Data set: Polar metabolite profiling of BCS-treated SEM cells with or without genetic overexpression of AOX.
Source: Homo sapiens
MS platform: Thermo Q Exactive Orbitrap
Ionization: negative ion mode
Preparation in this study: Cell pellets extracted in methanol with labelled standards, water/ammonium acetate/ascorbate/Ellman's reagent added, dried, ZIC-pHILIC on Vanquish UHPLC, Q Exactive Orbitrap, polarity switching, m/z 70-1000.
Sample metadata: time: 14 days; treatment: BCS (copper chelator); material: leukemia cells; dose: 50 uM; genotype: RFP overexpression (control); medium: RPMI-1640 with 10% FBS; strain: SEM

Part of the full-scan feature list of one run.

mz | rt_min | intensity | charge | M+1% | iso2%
399.078 | 9.63 | 7.8e4 | - | - | -
389.053 | 9.63 | 7.4e4 | - | - | -
337.041 | 9.63 | 6.5e4 | - | - | -
425.003 | 9.65 | 6.2e4 | - | - | -
121.029 | 9.66 | 9.8e5 | - | - | -
115.040 | 9.66 | 3.5e5 | - | - | -
157.087 | 9.66 | 3.1e5 | - | - | -
110.025 | 9.66 | 2.0e5 | - | - | -
146.037 | 9.66 | 1.4e5 | - | - | -
173.082 | 9.66 | 1.1e5 | - | - | -
159.102 | 9.66 | 1.1e5 | - | - | -
116.035 | 9.66 | 1.1e5 | - | - | -
228.205 | 9.66 | 6.9e4 | - | - | -
213.113 | 9.66 | 6.2e4 | - | - | -
89.024 | 9.68 | 1.3e6 | - | - | -
143.108 | 9.68 | 9.1e5 | - | - | -
329.112 | 9.68 | 3.8e5 | 1 | 14 | -
98.025 | 9.68 | 1.9e5 | - | - | -
114.019 | 9.68 | 1.4e5 | - | - | -
127.040 | 9.68 | 1.0e5 | - | - | -
111.045 | 9.68 | 8.3e4 | - | - | -
186.953 | 9.68 | 8.3e4 | - | - | -
351.093 | 9.68 | 7.8e4 | - | - | -
125.061 | 9.68 | 7.4e4 | - | - | -
173.118 | 9.68 | 6.9e4 | - | - | -
97.029 | 9.68 | 6.7e4 | - | - | -
146.018 | 9.68 | 6.5e4 | - | - | -
341.073 | 9.68 | 6.0e4 | - | - | -
116.080 | 9.68 | 5.7e4 | - | - | -
223.046 | 9.68 | 5.7e4 | - | - | -
118.030 | 9.68 | 5.7e4 | - | - | -
130.051 | 9.71 | 3.2e5 | - | - | -
197.996 | 9.71 | 1.6e5 | - | - | -
320.062 | 9.71 | 1.4e5 | - | - | -
261.073 | 9.71 | 8.1e4 | - | - | -
177.040 | 9.71 | 8.0e4 | - | - | -
113.036 | 9.71 | 7.0e4 | - | - | -
551.120 | 9.71 | 5.9e4 | - | - | -
350.073 | 9.73 | 1.1e5 | - | - | -
337.093 | 9.73 | 1.9e5 | 1 | 6 | -
131.082 | 9.73 | 1.2e5 | - | - | -
358.091 | 9.73 | 1.1e5 | - | - | -
88.040 | 9.73 | 1.0e5 | - | - | -
568.129 | 9.73 | 9.4e4 | - | - | -
117.056 | 9.73 | 7.8e4 | - | - | -
156.030 | 9.73 | 7.5e4 | - | - | -
174.959 | 9.73 | 7.3e4 | - | - | -
232.946 | 9.73 | 7.2e4 | - | - | -
175.051 | 9.73 | 6.9e4 | - | - | -
122.033 | 9.73 | 5.9e4 | - | - | -
112.040 | 9.73 | 5.7e4 | - | - | -
534.122 | 9.75 | 3.9e5 | 1 | 21 | 3
168.043 | 9.76 | 7.9e5 | - | - | -
78.959 | 9.76 | 7.4e5 | - | - | -
122.985 | 9.76 | 4.6e5 | - | - | -
280.035 | 9.76 | 2.9e5 | - | - | -
152.012 | 9.76 | 2.4e5 | - | - | -
218.035 | 9.76 | 1.7e5 | - | - | -
95.962 | 9.76 | 1.6e5 | - | - | -
228.064 | 9.76 | 1.6e5 | - | - | -
175.088 | 9.76 | 1.3e5 | - | - | -
167.035 | 9.76 | 8.4e4 | - | - | -
226.048 | 9.76 | 8.0e4 | - | - | -
113.061 | 9.76 | 8.0e4 | - | - | -
123.993 | 9.76 | 6.5e4 | - | - | -
100.986 | 9.76 | 6.5e4 | - | - | -
548.190 | 9.76 | 6.1e4 | - | - | -
220.032 | 9.76 | 5.7e4 | - | - | -
435.078 | 9.78 | 6.9e5 | - | - | -
132.030 | 9.78 | 1.2e6 | - | - | -
364.991 | 9.78 | 7.0e5 | 1 | 21 | 6
570.998 | 9.78 | 4.7e5 | - | - | -
138.986 | 9.78 | 4.4e5 | - | - | -
134.047 | 9.78 | 3.3e5 | - | - | -
242.080 | 9.78 | 2.5e5 | - | - | -
175.036 | 9.78 | 2.5e5 | - | - | -
426.937 | 9.78 | 2.2e5 | - | - | -
260.992 | 9.78 | 1.9e5 | - | - | -
550.116 | 9.78 | 1.6e5 | - | - | -
350.975 | 9.78 | 1.6e5 | - | - | -
229.958 | 9.78 | 1.2e5 | - | - | -
185.969 | 9.78 | 1.1e5 | - | - | -
578.032 | 9.78 | 1.1e5 | - | - | -
174.088 | 9.78 | 9.8e4 | - | - | -
166.014 | 9.78 | 9.1e4 | - | - | -
129.030 | 9.78 | 8.3e4 | - | - | -
197.913 | 9.78 | 7.3e4 | - | - | -
205.035 | 9.78 | 6.8e4 | - | - | -
427.125 | 9.78 | 6.0e4 | - | - | -
297.883 | 9.78 | 6.0e4 | - | - | -
303.044 | 9.80 | 5.9e4 | - | - | -
74.991 | 9.81 | 1.8e5 | - | - | -
197.977 | 9.81 | 1.7e5 | - | - | -
436.081 | 9.81 | 1.6e5 | - | - | -
374.086 | 9.81 | 1.5e5 | - | - | -
869.192 | 9.81 | 1.0e5 | - | - | -
343.091 | 9.81 | 6.5e4 | - | - | -
141.056 | 9.81 | 6.4e4 | - | - | -
312.085 | 9.81 | 5.9e4 | - | - | -
93.034 | 9.83 | 2.4e5 | - | - | -
